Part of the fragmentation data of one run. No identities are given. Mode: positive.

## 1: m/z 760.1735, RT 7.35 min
125.000;4%
184.073;100%
185.075;5%
741.623;3%

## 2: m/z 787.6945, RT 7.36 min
125.000;3%
184.073;100%
185.076;36%
186.077;10%
769.642;6%
785.113;7%

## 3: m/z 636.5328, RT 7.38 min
335.253;4%
336.261;9%
337.268;15%
338.275;18%
339.282;20%
340.292;13%
341.293;8%
527.473;2%
600.492;5%
601.506;100%
618.521;3%
619.519;59%

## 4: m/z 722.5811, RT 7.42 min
579.530;11%
580.536;16%
581.538;100%

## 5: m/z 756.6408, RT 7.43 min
184.072;10%
236.237;13%
264.268;8%
546.564;2%
558.555;11%
560.571;2%
576.569;41%
594.580;7%
613.546;3%
614.557;7%
615.561;37%
738.620;100%

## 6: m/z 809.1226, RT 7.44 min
146.979;6%
184.073;77%
585.588;12%
603.557;6%
624.557;23%
624.589;5%
625.517;27%
625.569;78%
626.580;13%
627.531;10%
650.574;11%
725.511;10%
748.524;10%
748.557;23%
749.482;11%
749.514;14%
749.551;100%
750.570;19%
751.516;5%
762.604;5%
782.589;6%
784.592;35%
788.603;20%
788.636;6%
796.587;6%
806.560;8%

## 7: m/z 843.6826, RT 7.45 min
184.074;13%
785.648;100%
843.690;28%

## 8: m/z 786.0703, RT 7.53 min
125.000;3%
184.073;100%
767.640;4%

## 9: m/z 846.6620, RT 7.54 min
184.073;11%
788.612;100%
846.652;45%

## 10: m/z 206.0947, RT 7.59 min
104.990;10%
105.949;3%
111.052;10%
119.035;4%
119.086;11%
146.920;4%
149.022;10%
150.026;100%
171.104;17%
189.117;13%

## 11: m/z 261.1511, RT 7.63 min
98.975;100%
99.978;30%
140.004;30%
140.994;6%
141.004;30%
159.999;25%
200.059;7%

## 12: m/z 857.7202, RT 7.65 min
184.072;19%
781.643;2%
797.629;4%
798.635;3%
799.653;100%
799.744;2%

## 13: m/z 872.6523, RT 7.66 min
184.073;11%
814.627;100%
872.656;78%

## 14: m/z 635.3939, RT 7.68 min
131.079;13%
159.079;69%
163.114;13%
215.083;55%
215.135;22%
215.151;15%
253.122;100%
271.208;37%
309.179;27%
309.196;31%
313.266;22%
335.275;14%
337.276;23%
338.291;9%
339.281;19%
339.297;18%
365.260;24%
523.267;46%
573.168;12%
579.292;18%
579.318;39%
600.497;77%
601.515;37%
617.560;16%
617.613;69%
618.437;19%
618.502;38%
618.532;31%

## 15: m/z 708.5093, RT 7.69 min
439.206;3%
495.264;10%
551.326;14%
607.388;26%
663.447;58%
667.233;3%
708.507;100%

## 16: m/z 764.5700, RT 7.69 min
102.128;26%
184.072;85%
185.076;19%
186.077;10%
495.263;7%
551.327;6%
579.534;100%
607.383;6%
607.403;5%
663.452;41%
705.467;5%
762.155;5%

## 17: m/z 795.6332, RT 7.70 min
184.073;1%
612.565;10%
736.555;22%
795.627;100%

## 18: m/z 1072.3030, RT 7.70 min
147.064;1%
221.084;1%
223.058;1%
266.996;1%
281.054;3%
295.095;1%
297.086;1%
341.017;3%
355.066;11%
371.100;12%
415.045;1%
429.087;7%
445.122;9%
503.110;3%
519.136;2%
577.132;1%
593.157;1%
664.474;2%
667.181;1%
815.193;1%
1037.264;11%
1072.305;100%

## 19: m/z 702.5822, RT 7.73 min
59.065;51%
59.071;8%
184.064;50%
184.078;64%
281.251;25%
355.051;14%
364.258;19%
561.518;35%
642.530;100%
666.592;51%

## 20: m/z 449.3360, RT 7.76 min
59.063;50%
410.303;3%
419.306;11%
449.336;100%

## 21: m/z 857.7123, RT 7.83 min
184.072;14%
754.566;2%
798.500;2%
799.663;100%

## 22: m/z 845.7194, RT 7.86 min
184.073;15%
787.586;3%
787.666;100%
845.715;23%

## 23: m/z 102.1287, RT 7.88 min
58.068;2%
60.047;96%
60.083;30%
102.128;100%

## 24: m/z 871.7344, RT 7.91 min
184.073;11%
811.652;2%
812.558;2%
813.681;100%
871.729;18%

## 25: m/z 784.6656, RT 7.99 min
184.073;73%
236.238;10%
264.269;12%
309.278;4%
574.584;4%
579.531;5%
586.594;13%
588.612;3%
601.512;6%
604.599;42%
622.604;7%
725.505;14%
749.621;3%
766.651;100%
782.110;3%
784.668;31%

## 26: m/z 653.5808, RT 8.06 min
59.063;100%
123.123;5%
263.230;5%
297.284;7%
353.280;6%
354.278;9%
355.281;57%
356.286;83%
379.279;57%
379.306;6%
380.289;35%
381.296;24%
382.296;28%
407.311;16%
407.329;16%
408.319;65%
435.350;19%
436.348;17%
520.450;6%
548.439;10%
548.474;52%
576.481;6%
576.504;52%
617.610;6%
618.535;27%
635.605;23%
636.543;6%
643.510;23%

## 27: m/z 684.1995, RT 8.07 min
73.048;1%
147.065;1%
207.032;2%
221.083;5%
266.997;2%
281.052;3%
295.101;1%
341.017;17%
355.070;12%
400.983;2%
415.040;1%
429.088;29%
475.000;1%
489.055;1%
682.021;1%
684.200;100%

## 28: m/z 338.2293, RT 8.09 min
55.058;5%
59.063;100%
60.065;22%
60.081;18%
60.090;5%
93.067;3%
149.021;8%
205.087;17%
256.261;11%
279.093;14%
321.180;12%
338.225;46%

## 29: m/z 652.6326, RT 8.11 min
59.064;11%
245.221;8%
297.286;7%
305.241;4%
311.290;7%
337.269;13%
353.267;8%
355.283;100%
379.281;41%
381.303;23%
383.315;8%
407.317;41%
435.330;7%
435.348;18%
437.360;6%
465.389;4%
519.440;12%
519.454;5%
547.470;57%
575.489;12%
575.509;5%
603.569;10%
617.557;34%
617.582;3%
617.619;5%
634.618;37%
634.646;3%
635.571;9%

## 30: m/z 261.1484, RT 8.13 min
98.978;100%
99.978;5%
140.000;26%
141.007;17%
158.995;6%
159.029;18%
200.019;7%

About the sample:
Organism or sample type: Homo sapiens
Sample: material: serum; method: positive mode QTOF; time: baseline; treatment: subcutaneous leptin; clinical group: fatty liver disease (NAFLD)
Title: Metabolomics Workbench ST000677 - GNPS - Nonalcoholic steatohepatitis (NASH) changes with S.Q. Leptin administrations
